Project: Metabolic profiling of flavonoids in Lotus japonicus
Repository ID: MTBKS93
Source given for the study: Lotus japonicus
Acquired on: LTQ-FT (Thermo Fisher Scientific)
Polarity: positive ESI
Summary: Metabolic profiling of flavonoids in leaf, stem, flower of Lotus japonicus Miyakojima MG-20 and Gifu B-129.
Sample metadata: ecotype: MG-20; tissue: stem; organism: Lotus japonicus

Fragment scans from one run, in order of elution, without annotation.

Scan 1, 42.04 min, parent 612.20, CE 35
# m/e,relative abundance
194.95,108
195.86,40
235.97,49
237.00,31
287.07,43
305.00,1000
355.03,29
365.17,53
366.18,95
367.14,35
368.14,38
369.18,84
385.06,57
397.19,332
398.18,710
399.18,149
403.05,63
417.82,107
435.25,34
435.96,188
437.13,79
448.11,305
449.10,687
450.06,97
450.99,28
527.10,38
569.26,767
575.38,50
575.77,109
578.15,188
579.10,52
579.30,51
580.15,27
592.26,28
593.78,843
594.87,41

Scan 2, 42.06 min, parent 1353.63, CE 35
# m/e,relative abundance
410.62,58
423.35,161
441.01,234
441.17,221
441.48,80
556.62,43
581.20,358
598.55,138
598.93,475
599.21,426
604.73,44
605.00,63
616.88,396
634.88,146
635.08,134
778.69,66
778.96,60
779.18,57
780.59,44
780.72,44
781.03,108
796.94,169
850.54,44
868.63,86
868.86,81
869.20,56
882.82,43
924.87,61
942.93,77
943.17,49
1014.30,48
1044.67,55
1061.27,40
1206.91,1000
1294.77,42
1323.69,51

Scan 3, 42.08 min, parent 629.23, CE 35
# m/e,relative abundance
304.99,17
532.13,14
583.03,12
585.12,96
585.74,14
586.05,14
592.82,11
593.77,307
594.82,14
607.96,11
609.08,16
609.73,12
610.10,25
611.81,1000
612.86,16

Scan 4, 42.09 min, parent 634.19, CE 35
# m/e,relative abundance
186.93,15
187.08,19
229.04,13
271.95,35
286.95,12
311.97,38
314.17,12
327.11,13
332.92,12
344.96,309
346.00,50
361.04,67
363.04,286
363.96,47
404.02,21
404.27,11
447.05,22
448.01,1000
448.99,159
450.00,31
458.04,153
458.97,39
459.18,37
459.94,11
486.27,10
487.16,13
499.92,19
500.09,16
510.31,22
598.13,10
610.24,12
614.71,11
615.05,26
615.97,53

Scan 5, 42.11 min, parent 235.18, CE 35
# m/e,relative abundance
85.94,1000
86.94,64
193.89,11
194.95,16

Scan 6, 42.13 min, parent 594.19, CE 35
# m/e,relative abundance
170.89,24
184.13,17
185.00,20
212.90,21
231.07,52
268.99,22
285.04,14
286.99,395
287.93,18
304.97,1000
324.90,15
343.95,44
355.05,18
418.01,65
419.14,33
433.03,32
433.99,34
434.28,26
437.05,19
447.83,18
459.01,24
463.22,15
512.24,16
512.73,17
547.89,56
548.12,56
549.10,14
551.13,18
557.88,20
559.00,22
565.95,30
566.17,20
575.27,51
575.91,281
576.88,39
577.21,31

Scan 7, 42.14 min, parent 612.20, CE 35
# m/e,relative abundance
187.08,29
195.12,33
195.97,23
226.95,17
236.08,22
286.97,30
305.01,951
306.17,16
366.17,29
368.23,17
369.07,53
369.31,31
381.23,22
397.09,89
397.30,86
398.22,187
399.30,60
403.17,19
417.86,102
430.69,18
435.88,134
436.99,35
437.26,42
447.86,29
448.17,87
449.14,238
450.25,56
527.27,18
566.05,17
569.16,104
575.76,99
578.22,67
592.60,20
593.84,1000
594.66,28
594.97,33

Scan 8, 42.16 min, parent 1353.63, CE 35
# m/e,relative abundance
405.15,70
423.23,261
440.95,136
441.10,197
441.33,196
556.58,71
557.09,84
581.21,284
599.14,648
604.86,70
605.11,118
616.88,633
634.77,119
635.19,145
707.10,96
778.76,155
780.95,95
796.73,165
797.06,256
810.87,72
868.73,126
868.92,178
942.70,83
942.92,91
1026.76,94
1121.38,86
1174.81,102
1175.23,76
1175.98,100
1177.14,93
1178.44,84
1206.04,82
1206.80,955
1207.06,1000
1304.22,81
1333.87,78

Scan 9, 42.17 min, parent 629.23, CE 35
# m/e,relative abundance
304.96,20
584.99,14
593.79,279
596.32,16
610.00,18
610.42,15
611.82,1000
612.99,12

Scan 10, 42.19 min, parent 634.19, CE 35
# m/e,relative abundance
187.06,42
229.02,15
272.01,56
282.94,16
311.75,20
312.05,42
313.18,23
327.09,25
345.08,325
345.98,47
360.99,73
362.99,325
363.80,24
364.15,62
364.95,25
404.05,21
446.93,19
448.03,1000
448.97,133
450.05,53
458.13,171
459.15,53
499.90,20
500.15,21
542.51,24
583.09,19
591.26,16
600.05,18
603.23,15
614.19,21
615.98,54
616.81,16
617.20,14
617.37,20
619.00,17
623.09,15

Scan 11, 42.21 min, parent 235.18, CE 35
# m/e,relative abundance
85.95,1000
86.96,73
194.86,14

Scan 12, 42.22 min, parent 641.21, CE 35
# m/e,relative abundance
219.00,28
296.86,60
297.09,43
303.00,1000
327.04,235
328.08,54
345.01,115
368.95,120
393.00,27
410.99,67
428.97,254
430.09,41
442.96,32
443.17,25
446.95,277
447.91,39
448.08,34
449.05,23
455.04,23
464.87,149
465.82,26
466.99,23
485.05,45
502.81,26
503.04,25
520.88,224
521.73,23
521.97,23
526.99,39
568.95,35
587.03,42
604.82,33
604.99,27
621.17,28
623.01,83
624.01,24

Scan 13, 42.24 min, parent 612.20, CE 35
# m/e,relative abundance
195.03,138
196.00,64
224.05,41
236.07,71
236.32,37
286.92,32
287.11,33
304.93,1000
349.20,29
355.05,47
365.16,44
366.22,153
368.13,81
369.10,56
397.19,427
398.15,856
399.19,155
417.85,118
435.18,32
435.65,94
436.02,196
437.14,118
438.08,46
448.20,365
449.17,855
449.95,109
450.13,133
451.20,35
569.31,47
575.69,59
575.95,73
578.21,235
579.00,81
579.27,87
592.24,38
593.79,840

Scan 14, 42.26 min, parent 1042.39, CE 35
# m/e,relative abundance
322.86,476
448.70,400
466.87,445
485.04,690
502.42,1000
502.81,414
540.95,467
664.89,579
677.13,378
679.12,530
685.09,394
779.22,487
791.13,429
796.63,844
797.08,498
814.70,462
819.91,491
838.55,397
882.68,422
891.66,895
905.06,397
933.17,423
959.04,432
962.78,462
989.06,432
994.76,394
997.48,408
999.41,538
1000.00,437
1006.62,647
1011.00,471
1011.35,456
1015.64,624
1023.08,796
1024.25,468
1024.85,659

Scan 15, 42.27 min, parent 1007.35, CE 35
# m/e,relative abundance
507.30,336
518.73,396
557.06,333
770.46,478
796.91,481
811.27,406
812.45,390
814.99,763
827.09,614
827.38,498
831.08,466
842.09,323
842.27,343
844.54,553
844.90,590
863.77,320
894.43,439
908.95,377
960.83,369
961.09,573
961.32,327
963.25,494
970.03,555
971.02,629
975.04,482
976.09,456
977.11,323
980.21,408
984.33,360
986.06,347
987.08,912
987.32,439
987.72,356
988.17,1000
988.59,503
990.03,412

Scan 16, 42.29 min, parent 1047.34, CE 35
# m/e,relative abundance
413.08,18
493.07,76
509.14,19
526.98,55
527.17,60
528.10,20
543.13,44
659.19,24
671.18,24
689.14,1000
690.13,287
691.03,37
691.26,37
813.19,50
819.11,25
821.32,30
833.09,24
833.28,33
834.20,29
850.00,28
850.19,28
851.11,85
852.00,23
852.18,26
853.17,23
928.57,18
999.26,20
1017.18,185
1018.01,59
1018.27,88
1019.10,21
1019.37,35
1029.20,126
1029.75,22
1030.19,85
1031.26,30

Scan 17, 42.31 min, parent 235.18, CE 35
# m/e,relative abundance
85.91,1000
86.96,48
195.01,22

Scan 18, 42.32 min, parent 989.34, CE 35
# m/e,relative abundance
339.05,908
340.99,304
356.81,363
357.10,616
463.22,301
472.94,379
485.18,1000
486.25,592
503.08,638
504.32,396
578.09,324
643.35,363
664.96,324
677.18,412
694.71,312
695.05,430
791.13,328
796.92,309
797.23,443
809.03,657
827.07,609
840.96,325
932.33,355
952.94,323
953.10,346
956.00,444
958.86,375
963.86,331
968.92,835
969.23,366
969.45,342
969.77,557
970.27,562
971.04,785
971.48,311
971.99,528

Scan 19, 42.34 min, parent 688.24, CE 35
# m/e,relative abundance
202.91,22
218.80,22
230.92,22
233.01,42
235.06,39
245.09,25
262.95,172
263.96,23
264.96,35
282.00,24
299.92,55
327.15,25
336.91,25
351.08,44
354.96,59
368.91,28
369.12,27
386.94,1000
388.00,175
451.05,37
468.99,30
469.64,24
507.14,27
513.09,43
521.08,46
549.02,278
550.10,77
566.29,30
566.55,28
566.85,48
640.66,23
657.37,25
668.74,22
669.01,45
670.22,29
671.05,81

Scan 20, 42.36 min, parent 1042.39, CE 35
# m/e,relative abundance
325.23,409
469.22,426
473.00,425
484.60,547
485.05,419
489.11,552
502.45,409
502.96,572
630.37,397
647.03,446
664.28,873
664.44,933
664.80,952
731.01,379
766.94,422
778.86,431
792.90,423
797.00,634
809.12,406
814.92,1000
827.00,371
894.87,370
910.06,398
935.04,506
958.96,363
965.77,723
988.74,687
989.04,666
989.18,640
992.25,441
994.42,511
1005.00,425
1006.20,537
1006.94,424
1023.09,402
1023.83,449

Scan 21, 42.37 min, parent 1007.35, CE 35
# m/e,relative abundance
340.84,332
506.94,304
681.40,342
736.91,330
739.43,419
780.33,305
789.29,305
814.64,484
826.91,316
827.11,368
827.31,397
828.18,303
830.85,438
834.30,321
837.09,417
843.00,410
843.80,385
844.06,379
844.87,730
868.49,316
899.86,567
950.90,359
961.28,570
963.19,370
963.95,360
969.94,306
970.80,338
977.40,377
982.05,396
983.40,413
987.31,324
987.46,501
987.98,1000
988.34,580
989.00,880
989.31,727

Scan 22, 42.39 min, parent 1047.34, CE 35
# m/e,relative abundance
493.07,51
509.02,23
527.10,75
528.01,20
543.04,27
586.99,22
659.14,20
659.36,18
689.13,1000
690.08,265
690.35,207
691.10,74
713.14,20
812.75,19
813.13,35
813.38,21
814.09,30
818.97,19
820.05,28
850.06,19
850.36,26
851.07,73
851.32,80
852.02,21
852.27,25
863.28,20
1003.09,23
1017.21,165
1018.28,101
1019.21,33
1019.85,26
1026.90,23
1028.09,29
1029.31,203
1030.26,97
1031.30,31

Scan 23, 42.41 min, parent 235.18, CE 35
# m/e,relative abundance
85.95,1000
86.93,50

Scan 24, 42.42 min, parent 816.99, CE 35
# m/e,relative abundance
241.96,102
243.95,50
259.82,32
343.88,90
344.85,57
345.96,192
346.82,27
347.04,32
347.68,44
347.91,77
437.86,465
438.86,129
439.87,1000
440.83,232
441.87,432
442.92,67
443.95,37
455.40,36
457.51,54
457.81,58
531.87,74
533.86,157
534.80,38
535.93,68
616.89,46
619.09,73
620.05,28
653.26,42
654.97,31
655.28,32
761.28,29
786.30,53
797.05,44
798.17,63
798.87,36
799.45,27

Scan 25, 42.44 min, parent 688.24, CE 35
# m/e,relative abundance
218.93,29
230.92,20
233.00,35
234.86,22
235.04,25
262.95,188
263.97,19
265.02,21
281.99,34
299.95,61
300.99,23
309.23,27
336.99,22
339.04,20
351.13,41
351.36,22
354.92,59
355.08,58
369.08,57
371.06,34
376.89,18
386.92,1000
387.95,185
521.16,25
548.93,269
549.55,44
549.90,69
550.30,21
566.56,54
567.02,22
612.01,19
657.14,36
669.09,19
669.82,20
671.00,29
671.26,23

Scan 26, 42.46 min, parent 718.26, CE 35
# m/e,relative abundance
208.92,518
210.02,43
223.08,55
262.72,49
263.01,71
311.94,95
329.93,169
387.05,1000
388.00,189
437.15,42
525.01,81
542.90,40
543.22,94
550.99,50
566.91,70
578.56,46
578.73,47
579.00,77
579.27,54
603.17,57
670.91,57
671.18,41
675.28,52
680.91,52
684.15,42
684.67,43
685.09,70
686.87,63
695.94,40
698.13,43
698.64,44
699.09,91
699.89,79
700.32,75
700.99,114
705.51,41

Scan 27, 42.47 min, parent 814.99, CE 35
# m/e,relative abundance
241.93,131
243.83,42
244.05,55
308.01,42
341.94,44
343.87,155
345.73,127
345.94,136
347.95,65
437.89,949
438.78,125
439.00,148
439.88,1000
440.74,78
440.96,115
441.91,293
455.49,45
457.42,92
457.73,64
479.30,49
531.73,119
531.95,137
532.77,41
533.86,157
616.92,71
618.82,46
619.03,44
737.73,53
738.00,46
738.82,51
794.83,43
795.27,59
796.04,46
796.34,40
797.15,76
804.29,66

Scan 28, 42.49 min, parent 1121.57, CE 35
# m/e,relative abundance
457.19,14
863.30,24
863.54,24
898.35,10
898.66,12
948.41,12
994.55,70
1021.58,11
1037.55,48
1061.68,16
1065.59,1000
1095.47,31
1095.72,28
1105.64,250

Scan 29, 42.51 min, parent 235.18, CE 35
# m/e,relative abundance
85.94,1000
86.94,66

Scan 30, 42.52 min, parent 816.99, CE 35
# m/e,relative abundance
241.91,89
242.08,108
244.05,47
339.09,55
343.86,125
345.03,43
345.80,167
345.99,170
347.79,56
347.99,54
437.79,483
438.68,103
439.83,1000
440.78,192
440.98,121
441.87,435
443.83,54
455.32,44
457.29,88
457.45,108
458.67,41
471.59,50
532.01,70
533.85,193
535.81,53
617.01,49
618.74,68
618.91,62
620.00,88
620.71,41
654.85,49
655.14,41
741.03,45
785.28,70
798.20,52
799.10,70

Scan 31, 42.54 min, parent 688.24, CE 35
# m/e,relative abundance
216.92,27
219.14,32
234.87,34
235.09,46
262.92,238
264.10,26
264.76,24
282.00,28
299.88,60
300.09,75
308.92,27
341.08,36
351.09,42
354.82,50
355.04,63
368.91,75
369.08,66
387.01,1000
387.88,144
388.12,148
521.03,25
537.18,31
549.01,299
550.02,105
566.16,59
566.60,46
566.90,34
645.13,27
655.04,46
657.10,462
658.07,29
669.05,49
669.73,25
670.24,26
670.83,30
671.11,35

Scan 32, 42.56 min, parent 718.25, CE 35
# m/e,relative abundance
209.00,654
210.09,53
222.98,53
262.92,104
277.02,75
329.94,163
357.17,57
384.85,74
385.09,80
387.01,1000
387.72,77
387.99,190
416.92,245
417.97,53
507.06,63
524.91,104
540.11,53
540.91,63
541.15,59
541.34,54
543.20,55
566.90,92
575.99,60
579.00,192
585.09,67
671.00,79
683.87,66
684.98,82
685.26,64
687.18,96
687.94,63
699.15,92
699.76,55
700.16,74
700.83,86
701.11,95

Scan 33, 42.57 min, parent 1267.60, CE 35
# m/e,relative abundance
407.05,142
435.47,122
453.01,904
453.21,1000
471.09,908
489.06,305
611.26,159
616.77,172
617.18,148
628.90,415
629.28,375
634.98,703
646.20,137
646.76,680
647.02,671
664.69,326
664.99,578
778.69,124
792.46,129
792.90,122
796.89,282
808.40,130
810.41,123
810.79,215
811.29,186
827.00,956
973.03,651
988.97,931
1120.40,127
1120.99,415
1121.35,217
1134.56,545
1134.90,774
1156.73,122
1230.94,121
1245.33,253

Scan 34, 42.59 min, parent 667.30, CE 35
# m/e,relative abundance
452.13,125
453.17,55
478.09,42
479.14,11
495.89,64
496.95,17
510.12,121
511.18,37
575.22,13
591.08,33
592.01,17
617.13,76
618.15,37
631.04,11
635.11,1000
636.14,348
649.01,12

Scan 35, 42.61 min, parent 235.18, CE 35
# m/e,relative abundance
85.91,1000
86.93,61
194.91,17

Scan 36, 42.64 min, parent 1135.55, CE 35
# m/e,relative abundance
425.21,113
435.03,127
435.31,162
453.13,734
453.36,576
471.05,1000
488.50,126
488.94,120
599.20,128
628.89,324
629.17,480
634.59,108
635.02,276
646.58,415
646.93,441
775.04,111
797.00,198
808.74,106
808.92,182
810.41,113
810.59,154
810.82,172
811.00,136
811.19,236
826.56,123
827.01,370
972.66,257
973.27,116
988.73,892
989.06,814
1001.13,119
1079.37,228
1079.60,210
1098.91,106
1103.00,151
1115.08,128

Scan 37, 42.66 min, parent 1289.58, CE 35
# m/e,relative abundance
445.04,11
446.24,10
507.05,60
787.73,10
805.37,1000
806.36,415
807.24,29
807.53,32
827.91,11
856.95,12
912.05,12
945.88,18
995.01,12
995.44,97
996.30,56
1012.22,14
1045.23,10
1053.04,11
1113.50,11
1115.67,13
1118.88,16
1140.14,13
1141.19,21
1142.26,10
1143.26,13
1143.60,20
1144.41,15
1145.49,10
1157.37,84
1158.05,19
1158.45,39
1158.71,37
1159.23,14
1207.11,13
1262.31,16
1272.23,11

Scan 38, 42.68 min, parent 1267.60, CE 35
# m/e,relative abundance
425.27,88
435.21,223
441.14,102
453.18,725
455.23,81
466.89,89
471.05,919
484.63,93
488.75,203
610.87,116
611.23,228
628.52,103
629.06,596
634.96,553
646.88,801
650.86,113
664.42,212
664.74,175
665.03,190
792.97,163
796.84,315
808.74,156
810.57,171
810.98,195
826.98,1000
954.83,111
958.67,88
972.37,148
972.91,451
988.94,641
1104.77,95
1120.64,168
1121.05,519
1134.61,531
1134.83,757
1135.04,696

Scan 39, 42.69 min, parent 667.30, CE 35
# m/e,relative abundance
401.11,16
452.01,116
452.21,115
453.17,46
478.21,42
479.12,15
495.91,67
496.87,17
510.11,99
511.01,26
511.20,29
591.13,30
592.08,11
617.14,72
618.14,43
635.16,1000
636.18,396
649.17,13

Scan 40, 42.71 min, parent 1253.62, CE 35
# m/e,relative abundance
421.20,535
438.70,339
439.01,708
439.25,851
457.08,548
457.36,399
583.22,182
584.89,197
585.12,208
597.16,290
601.09,243
603.02,264
614.97,184
615.18,219
618.42,199
618.87,337
619.26,239
621.08,208
633.00,227
764.80,327
765.08,472
782.67,472
782.94,486
795.09,251
812.79,278
813.12,180
922.83,188
940.90,352
944.86,192
958.87,243
974.55,200
975.04,642
1106.79,405
1107.09,559
1120.60,442
1120.96,1000
